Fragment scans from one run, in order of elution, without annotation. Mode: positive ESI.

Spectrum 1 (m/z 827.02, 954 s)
m/z 406.199:19, 489.299:21, 493.453:12, 625.341:13, 670.418:15, 702.730:16, 736.086:17, 746.268:26, 759.079:18, 781.243:19, 790.262:44, 797.703:12, 808.389:100, 809.261:73

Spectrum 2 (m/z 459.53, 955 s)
m/z 332.125:8, 377.286:3, 381.267:3, 397.132:3, 399.059:5, 405.202:4, 411.286:4, 413.104:7, 414.006:7, 415.131:6, 423.225:15, 429.134:7, 441.145:100, 442.149:27

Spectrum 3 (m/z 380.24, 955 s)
m/z 200.213:5, 233.079:5, 250.143:4, 317.226:18, 319.151:6, 334.983:25, 336.311:11, 339.777:4, 344.244:16, 345.029:7, 349.918:5, 352.326:6, 362.149:100, 363.056:34

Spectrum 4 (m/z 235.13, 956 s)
m/z 132.987:3, 151.144:5, 161.085:7, 163.107:3, 173.095:5, 175.079:20, 177.160:6, 179.039:24, 189.070:37, 191.136:10, 193.060:15, 199.219:4, 206.988:19, 217.012:100

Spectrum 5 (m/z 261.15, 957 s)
m/z 173.140:3, 197.121:3, 201.097:9, 203.058:3, 205.007:7, 215.045:16, 217.016:5, 219.064:15, 225.127:6, 230.951:3, 233.095:10, 243.077:100, 244.067:3, 246.062:3

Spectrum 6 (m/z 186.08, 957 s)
m/z 59.906:4, 80.104:1, 125.942:20, 126.945:8, 128.094:2, 137.952:2, 140.081:6, 141.971:6, 144.021:18, 155.971:2, 158.179:4, 167.989:100, 169.008:2

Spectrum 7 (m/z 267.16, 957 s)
m/z 179.090:4, 202.946:6, 205.154:7, 207.084:5, 209.213:6, 211.102:3, 221.053:18, 223.095:5, 225.196:4, 231.038:14, 235.027:7, 239.218:8, 249.066:100, 250.307:7

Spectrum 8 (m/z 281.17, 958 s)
m/z 167.048:12, 203.094:4, 217.190:10, 220.969:10, 225.045:5, 235.062:18, 237.109:6, 239.086:8, 245.102:15, 249.271:6, 251.031:7, 253.159:13, 263.041:100, 264.146:7

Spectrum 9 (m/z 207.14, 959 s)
m/z 106.898:7, 120.932:5, 122.917:7, 147.139:13, 149.087:18, 151.057:13, 161.029:23, 161.901:5, 163.200:6, 165.094:45, 179.132:22, 189.092:100, 190.022:14, 191.998:6

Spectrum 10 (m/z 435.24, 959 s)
m/z 358.045:4, 364.244:4, 371.070:5, 375.236:4, 389.057:17, 390.218:6, 391.052:4, 399.172:14, 400.199:5, 405.292:6, 407.174:4, 416.285:15, 417.128:100, 418.118:17

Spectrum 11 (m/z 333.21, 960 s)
m/z 226.990:4, 257.249:4, 259.085:4, 269.201:10, 271.165:5, 273.134:7, 275.156:4, 287.125:17, 289.171:6, 297.212:16, 298.216:3, 305.172:4, 315.134:100, 316.028:8

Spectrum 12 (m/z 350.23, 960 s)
m/z 223.178:4, 248.028:3, 276.077:4, 286.189:4, 287.134:8, 304.152:14, 305.096:27, 307.190:3, 314.253:16, 315.012:5, 322.090:5, 322.981:3, 332.097:100, 333.013:38

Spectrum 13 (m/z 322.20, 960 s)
m/z 192.129:3, 258.994:4, 260.237:32, 261.972:3, 263.274:3, 276.067:12, 277.147:12, 278.164:8, 286.068:9, 287.216:4, 292.048:4, 294.143:9, 304.087:100, 305.040:29

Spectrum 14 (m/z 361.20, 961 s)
m/z 279.213:4, 297.179:9, 301.109:6, 303.110:9, 314.995:24, 316.138:8, 317.085:4, 319.136:6, 325.135:26, 331.004:7, 333.209:8, 342.280:16, 343.065:100, 344.074:7

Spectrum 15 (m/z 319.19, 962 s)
m/z 175.144:4, 225.168:6, 237.159:4, 255.081:9, 257.196:4, 259.074:10, 261.315:5, 271.116:5, 273.119:19, 275.149:6, 277.046:5, 283.111:16, 289.110:4, 301.167:100

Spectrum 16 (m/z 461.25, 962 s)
m/z 363.045:3, 368.952:4, 379.134:4, 397.077:9, 399.237:3, 406.917:7, 415.151:12, 416.242:5, 417.169:5, 424.122:4, 425.113:19, 442.319:14, 443.155:100, 444.061:14

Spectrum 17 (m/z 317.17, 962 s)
m/z 211.156:4, 217.091:3, 253.219:4, 255.164:6, 256.989:8, 261.105:4, 271.060:16, 273.162:6, 275.128:4, 281.108:11, 287.100:8, 289.243:6, 299.050:100, 317.174:4

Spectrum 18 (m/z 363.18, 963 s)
m/z 285.127:4, 299.168:9, 301.368:3, 303.180:4, 317.140:18, 318.090:7, 319.046:5, 326.262:3, 327.039:13, 333.105:4, 335.262:3, 344.169:7, 345.110:100, 346.148:8

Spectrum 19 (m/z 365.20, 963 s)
m/z 272.986:5, 301.077:5, 303.127:5, 305.126:8, 319.039:14, 320.189:8, 321.054:5, 328.295:6, 329.235:16, 333.151:5, 337.176:6, 346.176:14, 347.041:100, 348.004:13

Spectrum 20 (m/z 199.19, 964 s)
m/z 82.931:16, 83.920:10, 108.082:8, 111.014:6, 139.057:6, 143.122:6, 153.045:17, 157.040:14, 157.946:27, 163.117:12, 171.083:38, 181.012:100, 182.145:9, 184.039:6

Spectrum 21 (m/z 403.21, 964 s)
m/z 275.063:6, 321.242:5, 339.194:7, 343.128:7, 349.259:6, 357.072:12, 358.149:3, 359.190:6, 361.268:3, 367.191:14, 373.056:4, 384.218:3, 385.072:100, 385.838:4

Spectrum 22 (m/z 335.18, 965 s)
m/z 257.231:3, 271.154:7, 273.106:5, 275.025:5, 281.320:6, 289.074:13, 293.122:3, 299.142:21, 305.126:4, 307.105:4, 316.150:3, 317.065:100, 318.081:6, 335.182:6

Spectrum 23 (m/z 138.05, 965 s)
m/z 57.024:3, 68.907:5, 95.931:100, 96.877:43, 110.078:34, 111.062:3, 119.881:44, 120.952:12, 123.004:4

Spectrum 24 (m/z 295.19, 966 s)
m/z 217.106:4, 221.107:5, 231.138:4, 235.198:12, 237.206:4, 249.185:14, 250.143:4, 251.183:6, 253.201:7, 259.017:18, 265.083:4, 267.103:9, 277.047:100, 278.009:7

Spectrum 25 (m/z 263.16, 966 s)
m/z 119.008:2, 175.079:2, 179.075:4, 185.093:2, 188.982:3, 199.207:3, 203.053:12, 207.091:5, 217.108:12, 219.174:3, 221.072:8, 227.099:4, 235.123:5, 245.045:100

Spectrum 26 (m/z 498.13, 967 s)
m/z 417.184:4, 419.083:4, 434.774:9, 435.331:8, 451.037:5, 452.253:16, 453.040:100, 461.219:6, 462.238:11, 463.017:8, 478.759:8, 479.415:33, 480.220:53, 481.195:16

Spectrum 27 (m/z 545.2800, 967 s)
m/z 381.250:5, 463.158:6, 481.324:5, 483.252:5, 499.067:15, 501.215:10, 508.166:5, 509.157:24, 509.878:6, 525.052:4, 526.396:15, 527.179:100, 528.120:14, 535.522:5

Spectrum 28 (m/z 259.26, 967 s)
m/z 161.033:4, 197.116:5, 199.168:7, 201.023:6, 203.068:9, 213.081:20, 214.011:4, 215.040:13, 217.052:12, 223.116:10, 231.062:23, 232.097:6, 241.031:100, 241.936:16

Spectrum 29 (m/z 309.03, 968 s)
m/z 121.051:7, 135.103:6, 138.008:5, 139.178:5, 163.037:8, 182.060:34, 249.123:7, 263.075:21, 265.141:5, 273.060:19, 281.076:5, 290.208:33, 291.082:100, 292.090:6

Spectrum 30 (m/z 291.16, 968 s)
m/z 203.123:4, 207.124:3, 227.058:5, 231.094:9, 233.094:7, 245.048:13, 247.038:7, 249.060:6, 255.047:13, 258.973:3, 261.004:5, 263.016:7, 273.048:100, 274.010:5

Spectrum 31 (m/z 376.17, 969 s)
m/z 121.987:10, 258.180:2, 312.192:100, 315.195:2, 316.102:3, 322.228:3, 329.203:2, 330.238:2, 331.122:7, 339.021:2, 340.182:2, 357.153:12, 358.061:33, 359.042:11

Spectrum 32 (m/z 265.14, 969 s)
m/z 177.045:4, 201.108:5, 204.983:13, 209.014:8, 219.004:22, 220.112:3, 221.029:13, 222.936:12, 229.119:14, 233.119:3, 235.058:3, 237.195:8, 247.051:100, 247.970:5

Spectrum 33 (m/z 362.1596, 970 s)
m/z 133.056:15, 137.935:6, 161.024:25, 166.027:25, 179.065:100, 183.920:14, 315.053:7, 316.085:13, 317.092:22, 326.034:7, 334.013:7, 343.225:23, 344.191:75, 345.007:32

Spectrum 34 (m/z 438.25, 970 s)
m/z 289.196:1, 307.204:10, 338.999:2, 357.276:3, 392.241:4, 393.187:5, 394.230:2, 402.116:4, 403.174:3, 407.961:2, 410.226:2, 419.222:6, 420.204:100, 421.092:11

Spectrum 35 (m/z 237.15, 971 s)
m/z 149.116:3, 163.040:5, 165.054:3, 167.006:5, 175.158:3, 176.988:10, 178.058:4, 190.997:19, 193.235:3, 195.126:8, 207.013:3, 209.065:15, 219.064:100, 219.935:3

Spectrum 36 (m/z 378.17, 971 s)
m/z 121.928:9, 312.165:17, 313.180:36, 314.150:100, 323.203:3, 331.001:3, 332.247:6, 333.086:10, 341.167:3, 342.118:5, 343.197:2, 359.159:19, 360.198:43, 361.113:11

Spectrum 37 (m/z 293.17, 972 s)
m/z 219.178:20, 220.115:9, 229.098:6, 230.997:3, 233.078:8, 237.024:7, 247.112:18, 248.102:3, 249.184:5, 250.991:5, 257.003:10, 265.072:15, 275.118:100, 276.057:4

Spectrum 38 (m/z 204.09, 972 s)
m/z 125.931:59, 138.029:9, 144.020:4, 147.937:2, 158.117:5, 159.170:3, 160.103:1, 160.974:2, 162.028:7, 167.994:35, 176.109:7, 185.997:100, 187.065:2, 188.979:3

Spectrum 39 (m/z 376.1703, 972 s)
m/z 122.020:8, 255.104:2, 258.242:2, 312.168:100, 313.220:39, 317.146:3, 322.208:2, 331.143:6, 332.229:2, 340.159:2, 341.154:6, 358.079:18, 359.097:33, 360.045:2

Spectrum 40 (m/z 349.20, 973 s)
m/z 277.132:3, 285.179:6, 287.159:5, 289.080:6, 290.971:4, 295.189:3, 303.055:17, 305.215:3, 313.125:18, 317.107:4, 319.085:5, 321.053:6, 331.137:100, 331.959:7

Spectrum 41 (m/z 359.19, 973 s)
m/z 271.100:4, 295.210:11, 296.150:3, 299.214:6, 312.154:4, 313.154:18, 315.157:5, 323.146:18, 329.259:7, 331.234:5, 340.210:11, 341.157:100, 342.050:4, 344.397:3

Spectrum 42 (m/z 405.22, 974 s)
m/z 220.278:5, 277.087:5, 315.170:5, 341.141:8, 343.215:6, 345.164:10, 351.134:4, 359.158:17, 361.217:7, 369.096:19, 375.155:4, 377.218:4, 387.148:100, 388.098:5

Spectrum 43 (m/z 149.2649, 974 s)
m/z 68.943:5, 80.913:6, 93.083:49, 103.111:6, 103.863:10, 107.095:53, 108.038:44, 108.963:5, 118.894:10, 121.002:100, 121.999:15, 131.074:39, 131.873:5, 134.040:3

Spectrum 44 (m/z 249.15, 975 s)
m/z 119.047:5, 147.061:4, 161.103:6, 175.033:10, 185.048:5, 189.111:7, 191.050:6, 192.997:4, 203.106:35, 207.115:14, 213.060:5, 221.122:11, 231.049:100, 232.033:4

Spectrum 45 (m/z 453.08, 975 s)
m/z 271.222:3, 289.111:24, 307.107:8, 389.051:3, 390.245:2, 391.170:3, 407.049:11, 408.055:3, 409.170:3, 416.174:3, 416.968:49, 423.235:3, 434.189:18, 435.027:100

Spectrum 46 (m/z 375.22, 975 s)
m/z 292.941:5, 303.187:4, 311.091:10, 311.995:17, 315.177:8, 328.226:8, 329.149:24, 330.191:7, 331.151:10, 339.289:15, 343.064:5, 356.202:13, 357.158:100, 358.143:11

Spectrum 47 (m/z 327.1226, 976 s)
m/z 221.048:14, 223.146:3, 235.193:5, 247.037:11, 249.177:4, 263.024:10, 267.122:10, 281.081:87, 283.115:3, 285.243:4, 291.185:10, 299.195:4, 309.148:100, 310.237:4

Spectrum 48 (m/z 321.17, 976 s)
m/z 217.074:3, 243.096:4, 247.056:4, 257.101:6, 259.140:7, 261.183:5, 267.139:4, 275.137:19, 276.960:4, 279.042:4, 285.235:10, 293.063:5, 303.171:100, 304.184:4

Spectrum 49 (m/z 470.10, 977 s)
m/z 407.240:6, 409.221:3, 423.327:5, 424.179:5, 425.233:9, 432.794:6, 433.391:7, 434.235:5, 435.298:5, 439.211:3, 440.247:2, 451.160:45, 452.144:38, 452.936:100

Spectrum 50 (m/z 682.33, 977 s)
m/z 439.448:8, 440.999:11, 537.106:9, 554.314:10, 569.319:9, 620.243:11, 628.110:11, 638.326:17, 646.336:15, 652.244:17, 663.489:41, 664.255:100, 665.066:27, 673.605:16

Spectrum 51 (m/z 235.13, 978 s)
m/z 104.916:18, 145.042:48, 147.067:13, 161.052:6, 165.049:22, 171.076:9, 173.125:7, 175.024:38, 177.083:8, 179.169:28, 189.068:58, 193.018:21, 207.039:100, 217.082:78

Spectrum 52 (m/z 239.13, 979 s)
m/z 109.011:7, 135.014:2, 151.086:5, 152.947:4, 163.139:3, 176.948:2, 179.070:61, 181.040:12, 193.046:30, 197.096:92, 203.015:5, 211.096:7, 221.020:100, 222.031:3

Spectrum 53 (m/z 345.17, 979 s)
m/z 217.063:6, 239.031:3, 285.154:13, 299.164:16, 300.198:4, 301.072:9, 303.194:5, 309.088:18, 313.033:3, 314.957:6, 317.047:6, 326.356:6, 327.039:100, 328.043:4

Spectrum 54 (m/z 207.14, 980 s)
m/z 84.970:5, 109.117:6, 110.927:30, 123.006:17, 136.841:8, 147.060:36, 149.042:10, 151.014:12, 161.021:19, 165.015:59, 171.143:10, 179.046:11, 189.099:100, 190.042:5

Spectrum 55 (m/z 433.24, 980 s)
m/z 332.960:5, 353.160:5, 369.280:6, 370.124:5, 371.150:5, 373.198:7, 379.173:7, 387.177:18, 388.161:7, 388.953:5, 397.163:26, 414.371:8, 415.124:100, 415.981:11

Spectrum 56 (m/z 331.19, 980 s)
m/z 191.088:3, 213.106:5, 257.017:5, 267.182:5, 269.289:10, 271.130:6, 273.142:7, 285.067:21, 286.961:8, 289.033:5, 295.166:11, 301.172:6, 303.193:11, 313.047:100

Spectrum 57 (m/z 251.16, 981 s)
m/z 163.096:4, 167.037:5, 173.034:5, 177.088:6, 187.045:4, 191.026:16, 193.100:10, 195.117:5, 205.067:31, 209.074:8, 215.168:10, 221.115:6, 223.166:5, 233.066:100

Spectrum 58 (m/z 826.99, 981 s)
m/z 438.903:21, 535.276:20, 639.260:20, 641.988:20, 719.321:21, 746.915:16, 764.414:47, 773.263:38, 781.050:16, 790.370:34, 794.332:27, 797.192:30, 808.172:100, 809.391:35

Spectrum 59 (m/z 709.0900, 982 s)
m/z 377.034:24, 410.171:7, 459.329:7, 515.112:7, 536.406:11, 584.312:12, 627.019:9, 649.333:14, 658.649:13, 665.242:26, 667.455:9, 672.909:25, 690.207:32, 691.101:100

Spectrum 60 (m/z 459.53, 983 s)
m/z 371.121:4, 395.256:6, 397.323:5, 398.217:4, 413.283:10, 414.250:5, 415.219:4, 423.145:21, 424.156:13, 429.076:7, 430.268:4, 441.076:100, 441.724:8, 442.252:18

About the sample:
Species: Ircinia campana
MS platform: 7T LTQ FT Ultra, Thermo Fisher Scientific
Run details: method: reverse phase LC, positive ESI, FT-ICR; treatment: inhalant reef water; setting: near-shore hard bottom reef; material: seawater dissolved organic matter extract
Study: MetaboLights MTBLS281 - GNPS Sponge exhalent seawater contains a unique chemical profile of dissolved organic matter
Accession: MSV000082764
